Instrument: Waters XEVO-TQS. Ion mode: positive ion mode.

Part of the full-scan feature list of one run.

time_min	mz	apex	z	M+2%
2.18	136.087	4.0e7	-	-
2.18	136.215	3.4e7	-	-
2.18	345.896	1.7e7	-	-
2.18	122.006	1.6e7	-	-
2.18	346.024	1.6e7	-	-
2.18	345.640	1.5e7	-	-
2.18	345.768	1.4e7	-	-
2.18	121.814	1.3e7	-	-
2.18	265.057	1.3e7	-	-
2.18	264.929	1.3e7	-	-
2.18	264.993	1.2e7	-	-
2.18	330.982	1.2e7	-	-
2.18	264.801	1.2e7	-	-
2.18	225.694	1.2e7	-	-
2.18	385.643	1.2e7	-	-
2.18	265.185	1.1e7	-	-
2.18	264.865	1.1e7	-	-
2.18	336.935	1.1e7	-	-
2.18	330.854	1.1e7	-	-
2.18	265.121	1.1e7	-	-
2.18	280.995	1.1e7	-	-
2.18	264.673	1.0e7	-	-
2.18	330.790	1.0e7	-	-
2.18	386.091	1.0e7	-	-
2.18	359.209	1.0e7	-	-
2.18	331.110	1.0e7	-	-
2.18	330.727	9.8e6	-	-
2.18	358.697	9.6e6	-	-
2.18	374.890	9.5e6	-	-
2.18	302.948	9.3e6	-	-
2.18	385.707	9.0e6	-	-
2.18	330.919	9.0e6	-	-
2.18	314.597	8.9e6	-	-
2.18	402.028	8.8e6	-	-
2.18	288.099	8.7e6	-	-
2.18	314.725	8.7e6	-	-
2.23	136.151	3.9e7	-	-
2.23	135.767	3.4e7	-	-
2.23	135.639	3.0e7	-	-
2.23	124.054	1.9e7	-	-
